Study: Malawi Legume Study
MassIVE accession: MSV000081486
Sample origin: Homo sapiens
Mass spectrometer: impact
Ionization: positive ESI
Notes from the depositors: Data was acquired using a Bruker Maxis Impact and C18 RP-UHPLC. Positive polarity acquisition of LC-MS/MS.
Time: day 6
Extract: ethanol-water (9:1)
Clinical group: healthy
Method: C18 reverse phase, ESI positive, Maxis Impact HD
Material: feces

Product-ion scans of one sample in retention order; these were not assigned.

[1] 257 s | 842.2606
|mass|Relative intensity|
|:---|:---|
|87.0484|149|
|89.0645|513|
|102.0727|98|
|113.0621|101|
|117.0930|116|
|133.0895|1000|
|134.0938|177|
|146.0991|245|
|155.0996|170|
|175.0970|129|
|177.0623|93|
|177.1142|549|
|199.1226|172|
|203.1272|132|
|212.1346|150|
|221.1397|343|
|234.1407|144|
|243.1541|278|
|265.1650|177|
|309.1902|168|
|327.1979|113|
|722.8026|101|

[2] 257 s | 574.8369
|mass|Relative intensity|
|:---|:---|
|80.0599|219|
|87.0486|194|
|89.0643|907|
|102.0723|459|
|117.0931|53|
|124.0841|515|
|133.0890|1000|
|134.0924|65|
|144.0811|83|
|146.0975|382|
|155.1019|246|
|166.0924|90|
|168.1102|192|
|175.0970|53|
|177.1148|704|
|188.1067|91|
|190.1227|76|
|199.1274|201|
|210.1181|67|
|221.1406|287|
|243.1539|66|
|265.1645|66|

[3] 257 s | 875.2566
|mass|Relative intensity|
|:---|:---|
|80.0602|135|
|89.0644|948|
|102.0710|157|
|117.0965|275|
|124.0832|193|
|131.0780|106|
|133.0884|1000|
|155.1013|188|
|166.0938|110|
|168.1092|183|
|175.0981|136|
|177.0585|102|
|177.1174|612|
|188.1078|142|
|190.1240|213|
|199.1290|138|
|221.1379|351|
|234.1451|117|
|243.1533|132|
|265.1647|129|
|315.2168|105|
|875.2540|281|

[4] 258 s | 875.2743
|mass|Relative intensity|
|:---|:---|
|80.0602|140|
|87.0485|129|
|89.0643|732|
|102.0715|253|
|113.0640|82|
|117.0924|206|
|124.0847|215|
|133.0889|1000|
|146.0966|186|
|166.0913|177|
|168.1119|112|
|175.0958|113|
|177.1155|557|
|199.1237|208|
|221.1378|345|
|234.1488|77|
|243.1521|297|
|265.1678|384|
|287.1740|99|
|353.2243|106|
|397.2372|72|
|873.7603|127|

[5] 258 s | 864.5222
|mass|Relative intensity|
|:---|:---|
|80.0593|120|
|87.0473|169|
|89.0630|623|
|102.0704|114|
|113.0630|99|
|124.0829|338|
|131.0758|153|
|133.0889|1000|
|144.0793|96|
|146.0945|171|
|155.1020|142|
|175.0987|105|
|177.1136|547|
|190.1214|134|
|199.1278|220|
|221.1408|237|
|243.1504|260|
|265.1727|128|
|309.1893|101|
|353.2140|160|
|371.2246|86|
|862.5078|98|

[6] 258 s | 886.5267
|mass|Relative intensity|
|:---|:---|
|80.0622|137|
|87.0492|168|
|89.0645|761|
|102.0736|131|
|117.0937|148|
|124.0844|394|
|133.0897|1000|
|134.0946|148|
|146.0974|328|
|155.1019|230|
|168.1109|226|
|177.1140|775|
|199.1252|217|
|221.1401|675|
|232.1338|146|
|234.1413|162|
|243.1511|310|
|263.1419|109|
|265.1646|414|
|309.1865|130|
|494.3103|128|
|875.2576|124|

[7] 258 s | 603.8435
|mass|Relative intensity|
|:---|:---|
|80.0593|197|
|87.0488|152|
|89.0640|913|
|102.0717|299|
|117.0930|70|
|124.0843|408|
|133.0888|1000|
|144.0796|194|
|146.0961|249|
|155.1018|131|
|166.0918|198|
|168.1088|148|
|177.1142|615|
|188.1051|177|
|190.1216|86|
|199.1266|155|
|210.1178|98|
|221.1387|255|
|232.1309|89|
|243.1511|88|
|265.1643|92|
|276.1544|70|

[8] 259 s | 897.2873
|mass|Relative intensity|
|:---|:---|
|80.0588|160|
|87.0486|307|
|89.0635|1000|
|102.0710|266|
|117.0927|175|
|124.0858|126|
|131.0740|153|
|133.0890|825|
|146.0958|147|
|155.1013|144|
|168.1079|224|
|175.0998|123|
|177.1129|752|
|190.1187|125|
|199.1284|358|
|221.1396|486|
|243.1514|307|
|265.1618|222|
|266.1676|157|
|353.2176|190|
|441.2755|120|
|895.5289|124|

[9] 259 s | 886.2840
|mass|Relative intensity|
|:---|:---|
|80.0589|168|
|87.0478|126|
|89.0648|683|
|102.0735|189|
|117.0958|191|
|124.0818|121|
|133.0878|1000|
|134.0921|88|
|146.0959|255|
|159.1061|105|
|161.1163|83|
|175.1008|186|
|177.1147|565|
|199.1272|198|
|212.1313|176|
|221.1433|82|
|243.1539|74|
|265.1648|203|
|287.1822|118|
|309.1897|83|
|883.5098|105|
|884.0415|82|

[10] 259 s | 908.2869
|mass|Relative intensity|
|:---|:---|
|80.0580|253|
|87.0489|300|
|89.0635|879|
|90.0673|165|
|102.0699|173|
|117.0922|291|
|131.0739|162|
|133.0894|1000|
|144.0814|283|
|146.0977|209|
|155.1012|217|
|175.0977|223|
|177.1126|725|
|178.1147|247|
|212.1344|297|
|221.1404|415|
|243.1505|242|
|265.1657|272|
|266.1700|146|
|283.1757|170|
|309.1790|173|
|353.2078|173|

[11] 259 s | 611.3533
|mass|Relative intensity|
|:---|:---|
|80.0593|211|
|87.0485|175|
|89.0637|898|
|102.0717|342|
|117.0937|95|
|124.0837|418|
|131.0727|86|
|133.0889|1000|
|144.0802|107|
|146.0967|292|
|155.1008|211|
|166.0916|140|
|168.1087|183|
|177.1135|604|
|188.1049|119|
|190.1219|81|
|199.1269|156|
|210.1169|76|
|221.1386|254|
|232.1302|63|
|243.1520|79|
|265.1661|78|

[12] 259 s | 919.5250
|mass|Relative intensity|
|:---|:---|
|80.0587|155|
|87.0490|250|
|89.0655|629|
|102.0702|238|
|117.0942|321|
|124.0831|294|
|133.0886|1000|
|146.0969|177|
|155.1079|119|
|175.1022|115|
|177.1138|365|
|190.1176|181|
|199.1264|278|
|221.1404|296|
|265.1626|561|
|278.1702|107|
|283.1738|119|
|301.8570|105|
|416.2388|111|
|916.7920|113|
|918.0247|202|
|919.5208|401|

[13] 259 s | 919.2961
|mass|Relative intensity|
|:---|:---|
|87.0468|228|
|89.0640|687|
|102.0723|176|
|117.0951|309|
|124.0814|190|
|133.0878|1000|
|146.0957|110|
|157.0881|109|
|168.1075|136|
|177.1144|721|
|199.1276|97|
|221.1395|291|
|243.1547|139|
|309.1887|127|
|309.6926|99|
|331.2032|143|
|397.2440|125|
|573.3401|104|
|916.2568|103|
|917.1295|109|
|917.7786|119|
|919.2859|234|

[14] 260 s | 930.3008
|mass|Relative intensity|
|:---|:---|
|87.0482|295|
|89.0644|780|
|102.0701|156|
|117.0915|134|
|133.0877|1000|
|134.0892|185|
|146.0937|146|
|166.0904|176|
|168.1102|156|
|177.1136|485|
|212.1286|134|
|219.1195|168|
|221.1398|193|
|243.1522|183|
|251.0735|122|
|265.1590|207|
|277.0897|132|
|309.1828|168|
|351.0772|124|
|397.2511|134|
|485.2995|185|
|928.7885|163|

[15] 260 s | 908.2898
|mass|Relative intensity|
|:---|:---|
|87.0488|376|
|89.0637|854|
|115.0784|135|
|124.0836|239|
|133.0886|1000|
|146.0947|227|
|164.1060|161|
|168.1108|399|
|175.0979|164|
|177.1146|391|
|190.1179|170|
|199.1241|187|
|212.1335|147|
|221.1412|440|
|223.1568|144|
|234.1404|141|
|243.1577|354|
|309.1972|132|
|479.4851|126|
|614.8054|141|
|661.3942|213|
|799.3196|184|

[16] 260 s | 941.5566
|mass|Relative intensity|
|:---|:---|
|80.0587|240|
|87.0467|278|
|89.0625|744|
|113.0623|143|
|118.0924|141|
|124.0824|421|
|133.0869|1000|
|177.1139|937|
|178.1187|138|
|190.1204|248|
|199.1274|433|
|205.1383|132|
|221.1400|421|
|243.1496|287|
|265.1613|532|
|287.1632|176|
|353.2100|187|
|362.2199|146|
|397.2426|226|
|464.2802|130|
|939.7996|168|
|940.0153|408|

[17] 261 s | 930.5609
|mass|Relative intensity|
|:---|:---|
|87.0478|114|
|89.0641|326|
|102.0705|130|
|113.0614|127|
|124.0828|122|
|133.0874|1000|
|159.1235|106|
|161.1180|122|
|177.1100|573|
|190.1204|114|
|210.0972|119|
|221.1363|145|
|265.1616|223|
|269.1385|114|
|309.1888|153|
|315.1911|122|
|413.7253|104|
|515.8044|114|
|625.6306|104|
|867.4233|104|
|928.5055|124|
|929.0185|202|

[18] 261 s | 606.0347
|mass|Relative intensity|
|:---|:---|
|80.0587|226|
|87.0490|173|
|89.0635|982|
|102.0714|419|
|117.0936|68|
|124.0836|528|
|131.0720|75|
|133.0882|1000|
|134.0921|107|
|144.0834|81|
|146.0963|286|
|155.0998|253|
|166.0934|83|
|168.1076|182|
|177.1129|635|
|188.1045|107|
|190.1214|70|
|199.1260|214|
|212.1326|98|
|221.1392|246|
|243.1526|96|
|265.1617|89|

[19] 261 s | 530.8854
|mass|Relative intensity|
|:---|:---|
|80.0587|142|
|87.0480|141|
|89.0632|816|
|102.0707|318|
|117.0928|135|
|124.0836|498|
|131.0717|51|
|133.0883|1000|
|146.0952|408|
|155.1010|301|
|166.0944|106|
|168.1075|54|
|175.0936|81|
|177.1127|500|
|188.1013|86|
|199.0970|62|
|199.1236|86|
|219.1108|54|
|221.1314|118|
|232.1256|62|
|235.8107|65|
|249.1218|57|

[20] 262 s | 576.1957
|mass|Relative intensity|
|:---|:---|
|80.0587|308|
|87.0475|160|
|89.0631|885|
|102.0703|400|
|117.0926|107|
|124.0832|531|
|131.0723|57|
|133.0878|1000|
|144.0796|108|
|146.0954|400|
|155.1011|172|
|166.0911|136|
|168.1078|147|
|175.0939|69|
|177.1126|658|
|188.1026|148|
|190.1200|124|
|199.1245|134|
|210.1136|65|
|221.1368|214|
|232.1258|66|
|243.1509|83|

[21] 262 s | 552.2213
|mass|Relative intensity|
|:---|:---|
|80.0589|187|
|87.0477|160|
|89.0638|810|
|102.0711|498|
|117.0942|71|
|124.0819|321|
|133.0879|1000|
|144.0787|100|
|146.0948|351|
|155.1009|229|
|166.0898|107|
|168.1080|124|
|175.0918|89|
|177.1133|437|
|188.1013|83|
|190.1201|84|
|199.1250|121|
|221.1396|168|
|413.2324|109|
|511.1936|79|
|529.2042|270|
|530.2059|86|

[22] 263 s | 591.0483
|mass|Relative intensity|
|:---|:---|
|80.0598|319|
|87.0474|153|
|89.0633|1000|
|102.0700|376|
|117.0936|76|
|124.0829|479|
|133.0874|817|
|144.0796|175|
|146.0955|304|
|155.1002|204|
|166.0901|166|
|168.1072|134|
|175.0971|78|
|177.1121|466|
|188.1025|188|
|190.1213|120|
|199.1270|144|
|210.1132|67|
|221.1387|251|
|232.1301|129|
|251.0799|95|
|254.1428|140|

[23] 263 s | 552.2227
|mass|Relative intensity|
|:---|:---|
|80.0594|422|
|87.0483|258|
|89.0632|1000|
|102.0715|307|
|124.0821|231|
|133.0898|845|
|146.0962|274|
|155.1030|314|
|168.1090|189|
|177.1141|500|
|190.1014|139|
|199.1289|277|
|221.1390|204|
|232.1245|156|
|243.1524|156|
|395.2213|200|
|413.2305|268|
|431.2432|134|
|493.1944|192|
|511.1970|156|
|529.2137|634|
|530.2152|220|

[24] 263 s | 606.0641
|mass|Relative intensity|
|:---|:---|
|80.0599|298|
|87.0462|134|
|89.0638|908|
|102.0713|305|
|117.0943|126|
|124.0829|436|
|131.0712|127|
|133.0883|908|
|144.0798|259|
|146.0953|427|
|166.0898|263|
|168.1067|285|
|177.1144|1000|
|188.1025|327|
|199.1262|220|
|207.0529|128|
|210.1188|271|
|221.1372|373|
|232.1302|219|
|233.0752|134|
|235.7929|156|
|309.1706|133|

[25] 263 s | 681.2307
|mass|Relative intensity|
|:---|:---|
|80.0589|215|
|87.0483|185|
|89.0634|1000|
|102.0716|418|
|117.0939|137|
|124.0839|506|
|133.0889|993|
|134.0922|82|
|144.0764|121|
|146.0957|288|
|155.1015|207|
|166.0924|144|
|168.1093|226|
|175.0994|69|
|177.1131|693|
|188.1045|150|
|190.1211|94|
|199.1264|249|
|221.1378|317|
|243.1526|98|
|265.1689|123|
|309.1773|84|

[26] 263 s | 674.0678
|mass|Relative intensity|
|:---|:---|
|80.0592|218|
|87.0485|233|
|89.0635|860|
|102.0711|293|
|117.0934|113|
|124.0838|395|
|133.0880|1000|
|134.0955|88|
|144.0791|203|
|146.0959|309|
|155.1031|295|
|168.1087|195|
|177.1130|875|
|178.1166|121|
|188.1027|90|
|190.1205|158|
|199.1256|363|
|221.1384|341|
|232.1257|108|
|243.1488|107|
|254.1403|108|
|265.1606|130|

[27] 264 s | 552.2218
|mass|Relative intensity|
|:---|:---|
|80.0581|253|
|89.0644|1000|
|102.0710|625|
|111.0777|180|
|124.0824|457|
|133.0886|790|
|137.0623|200|
|146.0935|242|
|168.1107|206|
|177.1137|545|
|190.1194|137|
|207.0549|163|
|221.1368|150|
|265.1507|140|
|395.2224|283|
|413.2314|442|
|414.2346|146|
|431.2408|137|
|511.1962|397|
|529.2020|846|
|530.2122|352|
|531.2264|144|

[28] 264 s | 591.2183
|mass|Relative intensity|
|:---|:---|
|80.0595|233|
|87.0482|142|
|89.0633|1000|
|102.0714|482|
|117.0932|73|
|124.0834|574|
|133.0877|900|
|134.0924|74|
|144.0784|119|
|146.0963|323|
|155.1028|248|
|166.0914|112|
|168.1108|147|
|175.0997|101|
|177.1133|546|
|188.1007|92|
|199.1257|138|
|210.1137|101|
|212.1298|65|
|221.1398|220|
|232.1288|73|
|265.1602|74|

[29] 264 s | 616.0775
|mass|Relative intensity|
|:---|:---|
|80.0589|232|
|87.0475|178|
|89.0642|908|
|102.0714|396|
|117.0927|114|
|124.0837|417|
|133.0882|1000|
|144.0793|203|
|146.0950|415|
|155.1024|126|
|166.0916|232|
|168.1084|302|
|177.1122|702|
|188.1028|102|
|190.1219|118|
|199.1261|252|
|221.1398|280|
|232.1318|151|
|245.9364|151|
|251.0827|100|
|475.9835|112|
|540.0096|111|

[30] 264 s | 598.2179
|mass|Relative intensity|
|:---|:---|
|80.0589|240|
|87.0474|171|
|89.0636|731|
|102.0711|382|
|111.0770|42|
|117.0941|72|
|124.0835|421|
|131.0723|75|
|133.0883|1000|
|134.0921|45|
|146.0961|312|
|155.0992|233|
|166.0912|89|
|168.1102|148|
|175.0951|54|
|177.1139|495|
|188.1067|48|
|190.1204|93|
|199.1263|192|
|212.1353|55|
|221.1393|171|
|265.1641|89|

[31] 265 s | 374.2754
|mass|Relative intensity|
|:---|:---|
|81.0742|97|
|109.1034|84|
|121.1075|83|
|135.1202|197|
|145.1021|97|
|147.1206|127|
|159.1189|280|
|161.1347|91|
|165.1319|84|
|173.1350|114|
|175.1472|80|
|185.1353|175|
|199.1489|97|
|227.1784|194|
|241.1961|107|
|337.2554|141|
|349.0133|122|
|355.2593|1000|
|356.2650|321|
|357.2773|94|
|372.2520|109|
|374.2775|181|

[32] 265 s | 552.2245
|mass|Relative intensity|
|:---|:---|
|80.0594|151|
|87.0490|139|
|89.0639|469|
|124.0837|550|
|133.0889|1000|
|146.0985|128|
|155.1015|198|
|175.0959|122|
|177.1136|384|
|199.1214|174|
|221.1359|120|
|251.0916|130|
|395.2212|229|
|413.2307|318|
|414.2401|212|
|431.2486|161|
|493.1883|238|
|511.1962|210|
|529.2093|792|
|530.2106|142|
|531.2151|142|
|536.3348|139|

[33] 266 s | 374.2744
|mass|Relative intensity|
|:---|:---|
|95.0896|62|
|109.1059|70|
|119.0900|59|
|121.1040|75|
|145.1045|76|
|147.1159|171|
|149.1367|113|
|157.1013|86|
|159.1187|234|
|161.1318|143|
|163.1481|55|
|193.1231|82|
|221.1552|66|
|233.1571|67|
|235.1711|61|
|255.2173|58|
|335.1878|62|
|337.2498|110|
|355.2605|1000|
|356.2633|380|
|357.2789|177|
|374.2708|236|

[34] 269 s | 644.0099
|mass|Relative intensity|
|:---|:---|
|89.0647|162|
|124.0832|143|
|133.0862|366|
|155.1058|120|
|177.1138|153|
|199.1275|167|
|221.1380|125|
|223.1505|81|
|230.0865|69|
|235.7902|88|
|315.9335|72|
|318.3766|81|
|357.1665|95|
|393.2205|65|
|404.8076|67|
|460.1613|67|
|513.0560|81|
|525.6344|69|
|565.8250|70|
|622.0093|65|
|640.9973|150|
|644.0067|1000|

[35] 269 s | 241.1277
|mass|Relative intensity|
|:---|:---|
|91.9678|76|
|155.0818|103|
|159.1208|96|
|169.0911|136|
|171.1056|79|
|175.0665|106|
|186.0963|189|
|204.0600|83|
|205.1091|86|
|209.0783|86|
|211.0634|132|
|211.1502|99|
|214.1129|209|
|214.2548|146|
|215.0650|99|
|215.7937|86|
|217.0739|166|
|223.1168|374|
|231.0931|172|
|232.1230|281|
|233.1378|103|
|241.1256|1000|

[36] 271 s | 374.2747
|mass|Relative intensity|
|:---|:---|
|119.0887|30|
|131.0875|34|
|133.1035|30|
|145.1031|55|
|147.1189|31|
|159.1189|56|
|171.1187|32|
|185.1329|40|
|199.1488|51|
|213.1644|61|
|227.1791|45|
|239.1797|88|
|245.1537|80|
|247.1682|28|
|254.2022|66|
|255.2070|28|
|273.1840|39|
|337.2513|54|
|355.2608|1000|
|356.2648|277|
|357.2679|36|
|374.2743|88|

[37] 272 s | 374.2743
|mass|Relative intensity|
|:---|:---|
|119.0885|27|
|131.0878|30|
|133.1035|24|
|145.1031|58|
|159.1185|53|
|171.1181|36|
|173.1332|25|
|185.1331|40|
|199.1491|51|
|213.1640|61|
|227.1434|26|
|227.1796|44|
|239.1789|102|
|245.1535|75|
|254.2023|62|
|255.2068|26|
|273.1837|34|
|337.2512|57|
|355.2609|1000|
|356.2640|296|
|357.2666|34|
|374.2747|92|

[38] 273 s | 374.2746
|mass|Relative intensity|
|:---|:---|
|119.0889|29|
|145.1033|61|
|147.1187|25|
|157.1028|25|
|159.1189|52|
|171.1178|29|
|185.1336|38|
|199.1477|45|
|213.1644|56|
|227.1805|40|
|239.1787|85|
|245.1532|74|
|247.1674|25|
|254.2030|59|
|255.2083|29|
|273.1829|34|
|319.2392|31|
|337.2512|63|
|355.2608|1000|
|356.2643|292|
|357.2662|33|
|374.2735|82|

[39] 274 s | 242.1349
|mass|Relative intensity|
|:---|:---|
|97.9707|87|
|107.0846|84|
|158.0797|124|
|160.0646|95|
|169.0726|101|
|170.0785|179|
|177.0929|165|
|184.0958|98|
|187.0533|95|
|190.0934|133|
|206.1241|124|
|207.0582|98|
|212.1029|92|
|215.1208|136|
|216.1252|98|
|224.1242|1000|
|224.2832|133|
|229.0774|98|
|229.7800|95|
|233.1301|985|
|237.0238|92|
|242.1371|899|

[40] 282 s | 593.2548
|mass|Relative intensity|
|:---|:---|
|89.0658|38|
|124.0805|68|
|138.0955|58|
|164.0725|61|
|168.1070|36|
|179.0989|38|
|180.1036|1000|
|181.1058|154|
|301.1539|532|
|302.1628|121|
|303.1714|699|
|304.1735|171|
|343.1630|283|
|344.1702|159|
|395.2261|33|
|466.2268|122|
|468.2498|276|
|469.2489|50|
|511.2041|39|
|555.2640|74|
|573.2726|100|
|591.3110|112|

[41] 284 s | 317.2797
|mass|Relative intensity|
|:---|:---|
|81.0749|272|
|83.0912|194|
|95.0885|450|
|97.1072|685|
|111.1203|234|
|125.1357|253|
|139.1526|191|
|149.0622|225|
|155.1100|156|
|161.1295|147|
|163.1527|159|
|167.1451|181|
|175.1449|144|
|181.1588|172|
|185.1531|141|
|193.1591|219|
|245.2295|478|
|263.2387|528|
|264.2403|238|
|274.0267|147|
|281.2488|1000|
|282.2523|222|

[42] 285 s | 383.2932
|mass|Relative intensity|
|:---|:---|
|83.0901|213|
|95.0888|633|
|109.1035|547|
|111.1202|240|
|120.0613|193|
|131.0929|187|
|147.0891|213|
|163.1484|187|
|167.1420|200|
|185.1266|200|
|188.1556|187|
|189.1335|193|
|189.1567|207|
|266.1388|207|
|299.0781|200|
|305.1386|233|
|324.1243|247|
|327.2248|253|
|335.1097|213|
|337.0183|207|
|338.1248|220|
|383.2883|1000|

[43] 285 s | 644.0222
|mass|Relative intensity|
|:---|:---|
|132.0207|588|
|147.1218|510|
|177.1133|824|
|206.9294|549|
|222.1516|745|
|235.1074|549|
|298.0513|510|
|300.1649|529|
|355.2169|706|
|362.9068|667|
|373.2204|569|
|390.4226|608|
|398.1023|588|
|448.1431|588|
|493.2983|647|
|531.5237|510|
|546.3013|510|
|588.3097|1000|
|603.6371|529|
|622.2852|627|
|633.2761|529|
|633.3277|588|

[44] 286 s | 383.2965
|mass|Relative intensity|
|:---|:---|
|81.0747|621|
|95.0899|345|
|109.1070|425|
|118.0026|379|
|123.1217|391|
|133.1056|287|
|137.0958|299|
|165.1658|621|
|173.1346|586|
|183.1714|333|
|244.1121|368|
|254.1180|494|
|255.1105|345|
|264.9196|333|
|285.2621|356|
|329.0070|310|
|355.8099|471|
|360.2401|437|
|362.0312|552|
|381.2547|299|
|381.3214|322|
|383.2970|1000|

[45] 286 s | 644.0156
|mass|Relative intensity|
|:---|:---|
|119.0941|1000|
|207.0508|947|
|221.1100|842|
|221.1391|684|
|224.9388|789|
|238.1075|684|
|250.9516|789|
|285.0423|842|
|290.9968|710|
|323.1938|710|
|362.9299|684|
|365.1385|658|
|415.1118|658|
|432.3078|658|
|515.0018|815|
|537.7546|737|
|567.0999|815|
|582.0135|868|
|587.2931|921|
|613.2180|737|
|625.6179|763|
|641.0002|789|

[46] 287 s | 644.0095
|mass|Relative intensity|
|:---|:---|
|89.0593|157|
|124.0833|123|
|144.0748|102|
|161.0347|99|
|185.1725|85|
|203.0315|89|
|221.1402|85|
|232.1344|113|
|263.1322|82|
|332.8544|116|
|389.6525|89|
|426.0875|96|
|443.1778|106|
|519.8841|82|
|525.8298|82|
|526.4432|85|
|543.8094|99|
|555.2617|92|
|591.9146|102|
|594.2161|99|
|625.7531|154|
|644.0129|1000|

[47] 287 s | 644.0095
|mass|Relative intensity|
|:---|:---|
|89.0649|79|
|133.0908|146|
|159.1171|67|
|168.1070|97|
|212.8867|72|
|232.1350|79|
|235.7916|65|
|254.1425|88|
|265.1704|65|
|415.2754|74|
|465.2677|69|
|526.6937|72|
|537.3907|69|
|545.5591|67|
|573.3077|79|
|575.5576|72|
|591.9850|65|
|599.9894|69|
|602.0200|93|
|621.2828|69|
|641.0063|206|
|644.0065|1000|

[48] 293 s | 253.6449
|mass|Relative intensity|
|:---|:---|
|131.0904|36|
|149.0573|35|
|150.0456|38|
|152.0685|41|
|153.0802|40|
|159.1210|60|
|161.1348|90|
|169.0964|40|
|173.0961|75|
|187.1068|79|
|201.0188|40|
|201.0678|42|
|205.1222|36|
|210.1276|96|
|214.1235|36|
|215.1211|295|
|219.1365|85|
|224.1275|1000|
|224.2619|38|
|225.1357|43|
|233.1324|537|
|242.1350|64|

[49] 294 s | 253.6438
|mass|Relative intensity|
|:---|:---|
|131.0933|56|
|135.1242|51|
|147.0623|54|
|157.1067|44|
|159.1217|69|
|171.1272|54|
|171.8377|59|
|172.0830|45|
|173.1093|48|
|181.0902|54|
|187.1159|61|
|196.1128|42|
|197.1391|46|
|210.1264|46|
|215.1213|366|
|218.9748|44|
|224.1247|1000|
|225.1240|69|
|233.1340|224|
|241.1920|63|
|242.1386|201|
|243.1082|44|

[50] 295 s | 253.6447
|mass|Relative intensity|
|:---|:---|
|79.0605|77|
|107.0892|93|
|145.1019|59|
|159.0854|75|
|167.1483|56|
|178.1012|85|
|187.1089|67|
|188.0551|83|
|189.0306|61|
|193.0549|80|
|211.1277|80|
|215.1128|80|
|219.1145|59|
|223.1594|91|
|224.1268|1000|
|225.1399|152|
|225.8412|64|
|227.1305|61|
|233.1291|597|
|242.1404|101|
|246.1422|93|
|249.0725|91|

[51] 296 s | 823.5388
|mass|Relative intensity|
|:---|:---|
|120.0861|131|
|309.1783|150|
|395.2253|291|
|396.2232|169|
|413.2341|770|
|429.2256|128|
|431.2497|1000|
|432.2505|291|
|436.2407|131|
|447.2437|700|
|447.3768|134|
|449.2625|1000|
|450.2664|204|
|467.2654|725|
|571.0520|128|
|638.2020|153|
|787.5199|134|
|793.7423|131|
|805.5211|243|
|806.5297|265|
|821.5241|150|
|823.5366|892|

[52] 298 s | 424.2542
|mass|Relative intensity|
|:---|:---|
|117.0689|78|
|148.0753|88|
|167.0993|94|
|182.9726|81|
|187.1543|91|
|195.1257|91|
|226.0460|101|
|227.0193|81|
|285.2453|88|
|301.1536|78|
|315.9832|81|
|331.2217|78|
|339.2340|98|
|353.9658|85|
|362.1333|78|
|382.8836|81|
|385.2752|81|
|399.4838|85|
|399.6883|98|
|400.4692|111|
|401.4200|143|
|424.2545|1000|

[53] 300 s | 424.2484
|mass|Relative intensity|
|:---|:---|
|85.0169|68|
|135.1191|192|
|137.1124|80|
|137.1387|107|
|161.0647|74|
|163.1546|68|
|201.0673|83|
|239.1471|68|
|244.9638|71|
|277.9679|68|
|336.0334|77|
|336.9078|71|
|337.0002|101|
|339.2320|98|
|346.8331|74|
|365.1812|74|
|368.9168|101|
|384.0804|95|
|389.1624|80|
|400.4925|107|
|414.2314|92|
|424.2546|1000|

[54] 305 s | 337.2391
|mass|Relative intensity|
|:---|:---|
|139.0116|568|
|152.9764|486|
|160.0307|757|
|165.0491|622|
|168.0840|622|
|169.0845|486|
|179.1045|648|
|188.0691|865|
|205.1954|540|
|228.0612|622|
|242.0574|514|
|258.9845|1000|
|280.1078|486|
|280.9991|568|
|293.0301|676|
|294.8748|622|
|295.1668|568|
|307.0778|919|
|310.9195|730|
|317.0936|703|
|329.1520|676|
|331.1570|568|

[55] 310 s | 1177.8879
|mass|Relative intensity|
|:---|:---|
|175.1509|17|
|181.1252|11|
|195.1406|18|
|201.1667|14|
|215.1816|17|
|221.1563|12|
|229.1971|12|
|243.2126|13|
|247.1714|14|
|275.2026|20|
|339.2696|32|
|357.2799|1000|
|358.2832|263|
|359.2861|30|
|375.2903|97|
|376.2945|24|
|393.3005|15|
|749.5722|17|
|767.5806|12|
|785.5937|299|
|786.5967|153|
|787.6004|43|

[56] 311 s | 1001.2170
|mass|Relative intensity|
|:---|:---|
|357.2805|1000|
|358.2823|300|
|413.2359|96|
|415.2820|573|
|416.2857|112|
|431.2469|242|
|432.2501|76|
|433.2911|123|
|449.2586|653|
|450.2635|166|
|467.2676|107|
|611.4311|241|
|611.9319|173|
|786.5586|94|
|787.5218|96|
|795.5645|146|
|796.0643|139|
|804.5688|246|
|805.0717|287|
|805.5343|189|
|806.5353|115|
|841.5497|100|

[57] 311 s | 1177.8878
|mass|Relative intensity|
|:---|:---|
|175.1510|19|
|181.1247|14|
|189.1656|12|
|195.1408|20|
|201.1664|13|
|215.1827|18|
|221.1560|11|
|243.2121|12|
|247.1712|17|
|275.2022|20|
|339.2691|32|
|357.2800|1000|
|358.2832|263|
|359.2862|29|
|375.2901|100|
|376.2929|25|
|393.3011|19|
|749.5729|17|
|767.5822|14|
|785.5932|315|
|786.5977|165|
|787.6000|43|

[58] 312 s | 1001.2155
|mass|Relative intensity|
|:---|:---|
|357.2806|1000|
|358.2837|243|
|413.2377|96|
|415.2815|472|
|416.2852|106|
|431.2469|220|
|433.2947|127|
|449.2570|486|
|450.2612|132|
|467.2684|105|
|611.4261|118|
|611.9308|96|
|787.0609|65|
|787.5231|63|
|795.5658|151|
|796.0695|100|
|796.5665|67|
|804.5700|138|
|805.0723|151|
|805.5297|173|
|806.5383|74|
|841.5537|85|

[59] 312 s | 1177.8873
|mass|Relative intensity|
|:---|:---|
|175.1518|14|
|181.1250|13|
|195.1406|12|
|201.1658|12|
|215.1818|17|
|243.2137|10|
|247.1711|13|
|257.2263|11|
|275.2025|18|
|321.2606|11|
|339.2698|27|
|357.2799|1000|
|358.2831|262|
|359.2856|33|
|375.2906|103|
|376.2942|25|
|393.2996|14|
|749.5746|14|
|767.5810|11|
|785.5934|313|
|786.5959|149|
|787.6019|36|

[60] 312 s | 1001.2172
|mass|Relative intensity|
|:---|:---|
|357.2791|1000|
|358.2831|210|
|415.2796|452|
|416.2833|79|
|431.2465|207|
|433.2908|135|
|449.2581|510|
|450.2610|146|
|467.2667|161|
|611.4301|185|
|611.9282|156|
|786.5587|113|
|787.0623|102|
|787.5173|74|
|795.5643|186|
|796.0642|141|
|796.5687|89|
|804.5676|228|
|805.0719|287|
|805.5272|189|
|806.5270|122|
|841.5533|126|
